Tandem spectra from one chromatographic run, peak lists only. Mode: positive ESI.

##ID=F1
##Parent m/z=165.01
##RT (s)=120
Peak m/z                  Relative intensity [%]
---------------------------------------------------
77.64                     55
80.60                     9
80.63                     16
83.05                     14
91.53                     36
93.53                     10
95.49                     100
96.49                     9
105.41                    38
108.39                    10
109.39                    11
119.29                    9
119.30                    66
120.32                    26
121.30                    15
123.26                    80
124.27                    11
147.10                    12
148.10                    11

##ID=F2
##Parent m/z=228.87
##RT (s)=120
Peak m/z                  Relative intensity [%]
---------------------------------------------------
55.81                     10
55.85                     19
56.83                     16
57.83                     14
69.74                     10
70.73                     78
72.73                     71
83.60                     13
84.58                     100
84.62                     18
85.57                     10
112.38                    18
113.36                    12
118.34                    51
124.25                    18
127.27                    16
138.18                    9
141.10                    10
149.11                    10
156.08                    11
167.03                    8
180.98                    26
182.89                    5
182.99                    30
183.02                    9
183.03                    9
183.98                    23
202.91                    6
210.92                    10
211.87                    7
211.91                    8
211.93                    11
212.93                    7

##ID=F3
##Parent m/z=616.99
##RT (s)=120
Peak m/z                  Relative intensity [%]
---------------------------------------------------
76.63                     36
76.65                     29
84.58                     34
85.57                     28
107.41                    10
108.33                    11
109.40                    10
113.34                    14
130.22                    32
131.21                    19
136.19                    12
140.12                    13
155.09                    18
161.99                    13
176.93                    31
178.93                    11
180.94                    18
184.90                    56
198.89                    12
208.79                    16
210.80                    11
230.79                    100
231.79                    19
234.77                    27
242.78                    12
256.82                    12
264.78                    27
287.86                    14
355.19                    79
357.20                    13
381.39                    11
409.65                    29
421.78                    15
485.61                    40
540.49                    26
541.50                    13

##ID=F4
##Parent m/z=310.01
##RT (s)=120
Peak m/z                  Relative intensity [%]
---------------------------------------------------
56.83                     3
77.64                     3
78.61                     2
84.58                     22
84.62                     8
91.53                     33
94.49                     3
103.43                    4
107.39                    11
109.40                    2
110.39                    2
119.30                    11
121.30                    4
123.26                    6
130.22                    22
136.20                    100
147.10                    7
147.13                    39
148.13                    3
157.10                    3
165.01                    3
166.99                    3
172.01                    2
179.96                    2
180.98                    2
181.96                    5
213.89                    2
214.90                    2
232.90                    2
255.91                    1

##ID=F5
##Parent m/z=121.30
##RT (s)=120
Peak m/z                  Relative intensity [%]
---------------------------------------------------
51.84                     7
55.81                     6
65.74                     4
74.69                     2
77.64                     71
78.64                     4
91.53                     69
92.53                     5
93.53                     47
94.53                     5
95.49                     5
102.43                    2
103.43                    100
104.43                    8
105.41                    56
121.30                    83

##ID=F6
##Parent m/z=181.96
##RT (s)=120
Peak m/z                  Relative intensity [%]
---------------------------------------------------
65.74                     18
77.64                     29
91.53                     70
92.53                     7
95.49                     19
103.43                    3
105.40                    9
107.39                    13
117.32                    3
118.32                    6
119.30                    46
120.29                    5
123.26                    69
124.26                    4
136.20                    100
137.18                    1
137.20                    6
147.10                    14
165.01                    8

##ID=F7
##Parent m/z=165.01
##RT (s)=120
Peak m/z                  Relative intensity [%]
---------------------------------------------------
63.75                     7
65.74                     12
77.64                     34
78.11                     2
80.61                     4
91.53                     23
93.53                     8
95.49                     51
96.49                     12
103.43                    5
104.39                    7
105.40                    14
109.39                    3
119.30                    55
120.29                    5
123.26                    100
124.02                    2
137.23                    5
146.13                    5
147.10                    7

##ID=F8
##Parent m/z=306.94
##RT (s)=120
Peak m/z                  Relative intensity [%]
---------------------------------------------------
59.75                     15
72.72                     13
76.63                     25
76.65                     12
84.58                     100
85.58                     11
86.62                     13
91.53                     12
102.44                    8
114.34                    10
118.34                    9
119.30                    8
129.28                    19
130.22                    21
132.15                    6
132.26                    11
136.20                    26
140.16                    3
142.12                    11
144.09                    5
145.13                    6
147.13                    4
154.06                    4
161.99                    12
169.99                    4
175.01                    4
176.01                    7
178.93                    9
180.94                    4
184.90                    5
210.85                    5
219.77                    4
230.80                    13
232.81                    4
234.77                    8
242.78                    5

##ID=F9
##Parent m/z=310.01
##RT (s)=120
Peak m/z                  Relative intensity [%]
---------------------------------------------------
55.81                     4
56.83                     6
61.79                     3
79.64                     3
84.58                     30
91.53                     58
92.04                     1
95.49                     4
101.46                    3
107.39                    9
119.30                    8
119.32                    3
121.30                    6
127.83                    1
129.91                    2
130.22                    39
135.20                    4
136.17                    1
136.20                    100
137.20                    10
144.09                    3
145.08                    3
146.11                    3
147.10                    14
147.13                    24
147.97                    1
148.13                    5
149.09                    2
164.03                    2
165.01                    6
180.98                    7
181.95                    8
181.97                    4
201.89                    2
230.88                    3
257.83                    2

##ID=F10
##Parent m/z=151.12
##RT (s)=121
Peak m/z                  Relative intensity [%]
---------------------------------------------------
53.82                     6
54.83                     12
61.75                     4
69.71                     4
78.64                     3
80.60                     3
82.62                     3
83.61                     9
84.54                     6
87.54                     7
92.52                     6
109.37                    24
111.32                    7
123.31                    22
133.18                    9
151.12                    100
151.50                    3

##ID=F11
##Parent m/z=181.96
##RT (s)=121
Peak m/z                  Relative intensity [%]
---------------------------------------------------
65.75                     8
77.64                     8
91.53                     33
92.53                     2
95.49                     9
103.43                    1
105.41                    6
107.39                    5
118.32                    2
119.30                    29
120.29                    3
121.30                    2
123.26                    51
124.26                    4
136.20                    100
137.20                    7
147.10                    9
165.01                    10
166.01                    1

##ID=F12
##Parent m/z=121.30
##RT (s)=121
Peak m/z                  Relative intensity [%]
---------------------------------------------------
51.85                     17
65.74                     12
77.64                     69
78.63                     4
91.53                     70
92.53                     6
93.53                     47
94.49                     5
94.53                     5
95.49                     5
102.43                    4
103.43                    100
104.43                    10
105.41                    36
106.40                    7
121.30                    56

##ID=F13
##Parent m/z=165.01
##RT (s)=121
Peak m/z                  Relative intensity [%]
---------------------------------------------------
55.81                     17
65.74                     10
65.74                     12
66.74                     7
77.64                     41
78.64                     7
91.53                     40
95.49                     87
96.49                     20
103.43                    16
105.40                    34
119.30                    57
120.29                    7
120.32                    7
120.32                    10
123.26                    100
130.16                    2
137.16                    5
146.13                    8
147.10                    14
165.01                    6

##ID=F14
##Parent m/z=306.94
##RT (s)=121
Peak m/z                  Relative intensity [%]
---------------------------------------------------
56.83                     11
59.75                     9
76.63                     20
84.58                     100
85.57                     9
86.62                     23
91.53                     10
92.49                     6
109.38                    6
114.34                    6
129.28                    7
130.22                    24
130.27                    7
131.21                    9
132.15                    5
132.26                    12
136.20                    19
140.12                    2
144.08                    5
147.13                    2
156.07                    4
159.01                    4
159.10                    4
161.99                    5
176.93                    13
178.94                    6
181.94                    2
184.90                    5
206.88                    3
226.91                    2
230.79                    6
232.79                    3
232.81                    3
237.82                    2

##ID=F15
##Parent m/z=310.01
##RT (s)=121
Peak m/z                  Relative intensity [%]
---------------------------------------------------
56.83                     8
75.63                     6
84.58                     38
91.40                     6
91.53                     91
101.46                    6
107.39                    11
118.32                    11
119.30                    16
121.27                    5
121.30                    8
123.26                    10
129.23                    7
130.22                    54
133.14                    4
136.20                    100
137.20                    19
147.10                    13
147.13                    44
155.03                    3
156.08                    4
157.13                    3
162.99                    5
165.01                    14
173.01                    4
176.93                    5
180.01                    3
180.98                    5
181.96                    12
194.94                    4
201.89                    6
212.91                    3
236.76                    3
239.88                    3
264.87                    5
310.00                    3

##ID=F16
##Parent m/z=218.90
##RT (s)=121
Peak m/z                  Relative intensity [%]
---------------------------------------------------
56.83                     14
57.81                     2
58.83                     2
69.74                     2
70.73                     2
72.72                     22
74.69                     100
81.64                     2
84.58                     8
84.62                     4
86.62                     5
87.61                     2
99.47                     3
101.46                    2
118.34                    15
127.28                    2
150.10                    2
155.09                    13
155.12                    5
157.08                    2
166.01                    1
173.04                    16
173.96                    1
174.04                    1
190.91                    1
200.93                    2
201.86                    2
201.88                    1
218.90                    5

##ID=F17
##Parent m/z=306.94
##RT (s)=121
Peak m/z                  Relative intensity [%]
---------------------------------------------------
56.83                     18
59.75                     9
72.73                     19
76.63                     7
84.58                     100
85.57                     7
85.58                     7
86.62                     17
91.53                     8
99.46                     7
112.33                    8
118.34                    13
129.28                    7
130.22                    31
131.21                    14
136.17                    3
136.20                    10
140.12                    3
141.14                    3
144.08                    5
153.09                    4
154.06                    4
155.09                    3
159.01                    4
159.99                    3
161.99                    15
162.99                    5
175.01                    6
176.93                    8
180.94                    5
184.90                    8
188.87                    4
230.79                    9
232.80                    7
242.78                    3
287.86                    3

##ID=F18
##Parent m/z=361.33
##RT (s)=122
Peak m/z                  Relative intensity [%]
---------------------------------------------------
55.84                     7
67.74                     4
72.73                     100
84.58                     7
84.62                     6
86.62                     18
87.57                     4
91.53                     18
102.44                    7
119.30                    14
120.31                    5
123.26                    11
130.22                    7
132.26                    44
133.25                    5
136.17                    31
136.20                    34
147.10                    3
148.11                    4
157.06                    4
157.09                    3
165.01                    18
181.96                    36
184.92                    8
185.98                    3
186.96                    8
196.91                    5
198.89                    4
202.87                    9
213.89                    3
215.87                    3
227.80                    4
244.82                    13
247.83                    3
261.85                    17
262.84                    3

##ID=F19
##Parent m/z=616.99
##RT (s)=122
Peak m/z                  Relative intensity [%]
---------------------------------------------------
74.63                     10
76.63                     18
83.61                     12
84.58                     31
85.57                     45
87.50                     11
108.33                    9
109.40                    20
112.34                    10
130.22                    57
131.21                    29
139.14                    18
142.12                    11
153.08                    8
155.09                    23
159.01                    8
161.99                    15
176.93                    74
178.94                    15
184.90                    44
198.88                    10
208.79                    27
210.80                    27
230.79                    100
231.80                    15
234.77                    30
264.78                    14
287.86                    14
305.93                    10
355.19                    68
409.65                    21
485.61                    41
540.49                    29
541.51                    8
598.60                    11
616.99                    29

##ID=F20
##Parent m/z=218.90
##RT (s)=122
Peak m/z                  Relative intensity [%]
---------------------------------------------------
55.81                     6
55.85                     5
57.81                     13
72.72                     5
73.72                     11
74.69                     100
75.68                     9
79.58                     6
84.58                     6
86.62                     17
90.54                     7
92.52                     5
99.41                     6
118.31                    5
118.34                    8
127.27                    12
146.14                    6
155.09                    19
155.13                    5
159.06                    6
160.06                    3
173.97                    6

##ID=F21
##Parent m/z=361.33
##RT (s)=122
Peak m/z                  Relative intensity [%]
---------------------------------------------------
55.84                     17
57.83                     9
72.73                     100
73.72                     16
84.58                     18
84.62                     9
86.62                     35
91.53                     17
95.49                     17
119.30                    25
123.26                    30
124.28                    6
130.22                    19
132.26                    44
136.17                    20
136.20                    43
141.19                    7
147.10                    8
148.11                    23
165.01                    32
169.03                    13
181.96                    69
184.92                    8
185.98                    13
196.91                    13
198.89                    6
200.93                    6
202.87                    11
208.84                    6
211.84                    6
213.89                    14
227.80                    18
230.85                    10
244.82                    19
261.85                    19
262.86                    7

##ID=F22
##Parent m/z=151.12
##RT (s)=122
Peak m/z                  Relative intensity [%]
---------------------------------------------------
54.83                     16
57.74                     7
61.75                     6
83.61                     19
85.56                     5
91.45                     9
102.44                    5
105.43                    6
106.42                    5
109.37                    7
123.31                    9
127.25                    5
134.18                    4
135.16                    11
151.12                    100

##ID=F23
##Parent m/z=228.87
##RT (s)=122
Peak m/z                  Relative intensity [%]
---------------------------------------------------
55.84                     5
56.83                     5
68.73                     3
70.73                     4
72.73                     51
73.72                     3
84.58                     100
84.62                     3
85.58                     5
86.62                     7
110.39                    5
118.34                    39
119.34                    3
127.28                    3
130.22                    3
133.16                    2
138.21                    3
143.08                    3
143.13                    3
149.11                    3
155.13                    4
156.08                    2
156.16                    2
169.07                    3
181.96                    2
181.98                    2
182.98                    21
183.02                    3
183.98                    4
184.11                    2
184.97                    4
210.89                    1
210.93                    2
211.88                    2
212.86                    3

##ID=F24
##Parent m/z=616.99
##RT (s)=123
Peak m/z                  Relative intensity [%]
---------------------------------------------------
76.63                     40
76.65                     13
84.58                     43
85.57                     29
92.49                     17
108.33                    9
109.40                    8
113.33                    13
129.24                    23
130.22                    44
131.21                    44
132.15                    16
139.14                    10
140.12                    10
142.12                    13
153.08                    8
155.09                    24
176.93                    44
178.94                    12
180.94                    8
184.90                    47
185.90                    9
198.89                    20
208.79                    16
210.80                    13
230.79                    100
231.80                    12
234.77                    34
307.95                    9
355.19                    70
356.20                    10
409.65                    21
485.61                    26
540.49                    27
598.60                    8
616.99                    21

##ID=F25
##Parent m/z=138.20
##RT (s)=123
Peak m/z                  Relative intensity [%]
---------------------------------------------------
51.85                     7
65.74                     6
77.64                     29
78.64                     2
91.53                     15
92.53                     1
93.53                     13
94.49                     2
94.53                     2
95.49                     2
103.43                    20
104.43                    1
105.41                    11
106.40                    1
121.30                    100
122.29                    8

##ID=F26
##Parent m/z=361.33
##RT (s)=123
Peak m/z                  Relative intensity [%]
---------------------------------------------------
55.84                     5
70.69                     7
72.73                     100
73.72                     4
84.58                     11
86.62                     21
87.57                     11
88.54                     4
91.53                     13
119.30                    12
123.26                    13
127.28                    7
130.22                    7
132.26                    22
133.21                    7
136.17                    7
136.20                    40
139.16                    6
147.10                    7
148.11                    6
165.01                    31
169.03                    4
181.96                    52
182.98                    3
184.92                    8
185.98                    5
186.96                    7
187.96                    3
196.91                    3
202.87                    14
213.89                    8
226.82                    3
227.80                    10
228.87                    3
244.82                    16
261.85                    8

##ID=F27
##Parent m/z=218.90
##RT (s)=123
Peak m/z                  Relative intensity [%]
---------------------------------------------------
56.83                     19
57.84                     9
58.83                     7
72.72                     40
73.72                     6
74.69                     100
75.68                     9
84.58                     18
86.62                     16
98.48                     6
99.47                     10
101.46                    8
113.37                    6
118.34                    40
128.29                    5
140.19                    6
153.13                    8
154.10                    4
155.09                    27
166.97                    4
173.04                    11
173.96                    6
174.04                    8
218.88                    3

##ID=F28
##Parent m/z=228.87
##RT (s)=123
Peak m/z                  Relative intensity [%]
---------------------------------------------------
55.84                     11
56.83                     9
70.73                     5
72.73                     54
73.72                     3
84.58                     100
84.62                     6
85.58                     3
86.62                     8
87.61                     3
100.48                    3
118.34                    36
119.34                    5
127.28                    6
129.13                    3
129.27                    4
138.20                    6
143.08                    3
149.11                    3
155.09                    3
155.13                    1
156.08                    2
166.05                    2
176.03                    2
180.97                    3
182.84                    2
182.92                    2
182.98                    19
183.02                    4
183.96                    2
183.98                    3
209.90                    3
210.92                    4
224.85                    2
228.87                    2
228.92                    3

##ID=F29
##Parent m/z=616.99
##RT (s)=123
Peak m/z                  Relative intensity [%]
---------------------------------------------------
76.63                     27
76.65                     13
84.58                     34
85.57                     32
92.49                     13
108.33                    8
109.40                    15
112.34                    8
113.33                    12
130.22                    30
131.21                    36
132.15                    13
142.12                    8
153.08                    11
155.09                    17
159.01                    11
161.99                    19
176.93                    44
178.94                    15
180.94                    10
184.90                    65
208.79                    12
210.80                    12
230.79                    100
231.79                    11
234.77                    31
256.82                    8
273.87                    7
355.19                    73
356.19                    9
409.65                    26
485.61                    14
540.49                    20
541.51                    11
598.59                    8
616.99                    13

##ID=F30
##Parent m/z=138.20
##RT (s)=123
Peak m/z                  Relative intensity [%]
---------------------------------------------------
51.85                     5
55.81                     1
65.74                     2
77.64                     23
78.63                     2
91.53                     18
92.53                     3
93.53                     15
94.49                     3
95.49                     1
103.43                    17
105.41                    10
119.30                    1
121.30                    100
122.29                    9

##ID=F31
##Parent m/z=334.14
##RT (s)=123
Peak m/z                  Relative intensity [%]
---------------------------------------------------
58.83                     5
60.79                     6
70.69                     5
72.73                     54
82.62                     5
84.58                     9
84.62                     4
85.62                     4
86.62                     41
87.57                     5
87.61                     18
102.44                    5
130.22                    21
132.26                    37
133.25                    17
136.19                    7
137.18                    4
147.17                    5
148.11                    9
149.11                    3
154.10                    4
157.07                    3
158.05                    3
159.10                    100
160.10                    6
173.04                    3
173.98                    4
186.96                    9
202.87                    5
202.89                    4
203.83                    4
203.86                    24
204.91                    4
213.89                    6
244.79                    5
251.86                    5

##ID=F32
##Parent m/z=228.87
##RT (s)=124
Peak m/z                  Relative intensity [%]
---------------------------------------------------
55.85                     6
56.83                     5
70.73                     7
72.73                     100
84.58                     84
84.62                     5
85.58                     8
86.62                     6
98.48                     9
106.29                    7
110.39                    8
118.34                    57
127.28                    5
132.26                    5
137.23                    9
138.20                    6
139.15                    2
140.18                    5
147.17                    5
151.07                    4
164.02                    6
165.05                    4
172.01                    5
181.92                    3
182.98                    31
183.02                    9
183.99                    4
204.81                    3
210.92                    8
210.93                    8

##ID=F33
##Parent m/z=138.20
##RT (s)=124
Peak m/z                  Relative intensity [%]
---------------------------------------------------
51.84                     4
65.74                     3
77.64                     33
78.63                     3
91.53                     19
92.53                     2
93.53                     16
94.49                     3
95.49                     3
102.43                    2
103.43                    21
104.43                    1
105.41                    12
106.40                    2
121.30                    100
122.29                    6

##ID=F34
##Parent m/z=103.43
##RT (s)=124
Peak m/z                  Relative intensity [%]
---------------------------------------------------
50.85                     10
51.84                     54
51.98                     5
62.75                     7
74.24                     4
74.64                     7
76.64                     18
77.64                     100
103.31                    6
103.43                    99

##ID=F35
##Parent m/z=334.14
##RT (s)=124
Peak m/z                  Relative intensity [%]
---------------------------------------------------
58.83                     4
60.79                     9
70.73                     7
72.73                     37
84.58                     8
85.54                     3
85.58                     3
86.62                     59
87.61                     15
95.49                     3
96.51                     3
114.38                    8
123.27                    4
132.26                    24
133.25                    20
134.24                    3
137.18                    3
148.11                    10
153.12                    3
154.10                    4
159.04                    3
159.10                    100
160.09                    9
169.96                    2
173.98                    3
186.96                    7
190.83                    3
190.93                    3
200.82                    2
200.93                    3
201.90                    4
203.86                    13
235.84                    2
246.88                    3
286.95                    2
287.93                    3

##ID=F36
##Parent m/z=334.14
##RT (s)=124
Peak m/z                  Relative intensity [%]
---------------------------------------------------
55.81                     4
60.79                     12
72.72                     36
84.58                     15
86.62                     41
87.57                     4
87.61                     9
88.61                     4
116.34                    4
121.30                    4
126.25                    3
130.22                    6
132.26                    38
133.25                    30
136.19                    3
136.21                    4
139.18                    2
148.11                    13
152.05                    2
154.10                    5
159.06                    3
159.10                    100
160.10                    4
161.05                    3
171.91                    3
172.07                    3
181.96                    5
185.00                    2
186.96                    13
200.89                    3
200.94                    4
203.86                    22
217.86                    3
246.87                    2
247.87                    3
334.14                    3

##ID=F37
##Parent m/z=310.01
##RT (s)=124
Peak m/z                  Relative intensity [%]
---------------------------------------------------
56.83                     7
84.58                     56
84.62                     6
86.62                     12
91.53                     89
93.49                     6
93.53                     8
107.39                    14
108.39                    7
119.30                    15
123.26                    9
130.22                    49
131.21                    9
132.26                    11
135.18                    3
136.20                    100
137.20                    7
142.14                    6
145.13                    5
147.10                    4
147.13                    41
148.14                    5
153.09                    5
165.01                    10
180.91                    5
180.94                    5
180.98                    4
181.96                    9
202.90                    3
205.85                    4
208.84                    6
216.82                    8
229.83                    5
263.88                    6
272.75                    4
274.87                    3

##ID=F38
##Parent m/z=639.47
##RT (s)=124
Peak m/z                  Relative intensity [%]
---------------------------------------------------
70.73                     11
72.72                     12
84.62                     15
86.62                     23
94.53                     14
120.31                    12
122.29                    18
126.24                    15
130.22                    14
132.26                    18
136.19                    21
140.13                    15
148.11                    18
150.09                    12
152.06                    10
165.01                    20
166.99                    10
181.89                    11
182.92                    16
186.96                    14
192.86                    11
194.90                    30
232.75                    15
242.84                    12
345.10                    10
362.21                    41
363.22                    12
377.33                    17
443.13                    11
450.10                    19
489.64                    10
507.92                    64
593.46                    21
621.04                    12
622.12                    15
639.47                    100

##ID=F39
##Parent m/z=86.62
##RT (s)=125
Peak m/z                  Relative intensity [%]
---------------------------------------------------
50.20                     2
52.81                     6
56.48                     2
56.83                     51
57.24                     2
57.83                     30
58.08                     3
67.33                     2
69.69                     4
69.74                     26
69.77                     8
70.34                     2
70.73                     8
71.72                     15
86.43                     7
86.62                     100

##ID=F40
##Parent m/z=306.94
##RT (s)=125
Peak m/z                  Relative intensity [%]
---------------------------------------------------
56.83                     10
59.75                     10
74.63                     6
76.63                     21
76.65                     5
80.62                     7
84.58                     100
85.57                     10
85.58                     9
86.62                     8
96.48                     6
102.44                    7
130.22                    29
131.21                    14
132.15                    3
132.26                    6
136.17                    3
136.20                    7
140.12                    2
141.14                    2
142.12                    8
142.14                    2
145.13                    3
147.13                    3
153.09                    3
155.09                    4
157.04                    2
161.99                    11
165.02                    2
176.93                    8
178.94                    4
184.90                    7
186.91                    2
210.85                    2
230.79                    5
234.77                    2

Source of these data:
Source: Pseudomonas aeruginosa
Acquired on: timsTOF Pro
Study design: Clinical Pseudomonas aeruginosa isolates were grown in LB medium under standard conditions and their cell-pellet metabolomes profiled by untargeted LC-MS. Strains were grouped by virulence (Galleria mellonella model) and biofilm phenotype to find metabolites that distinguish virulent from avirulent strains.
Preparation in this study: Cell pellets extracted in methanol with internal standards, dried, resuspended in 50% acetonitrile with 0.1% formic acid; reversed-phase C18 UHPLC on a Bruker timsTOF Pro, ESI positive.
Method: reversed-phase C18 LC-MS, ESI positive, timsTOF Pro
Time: grown to OD600 about 2
Material: bacterial cell pellet
Medium: LB medium
Strain: isolate MHH16050
Extract: methanol
Title: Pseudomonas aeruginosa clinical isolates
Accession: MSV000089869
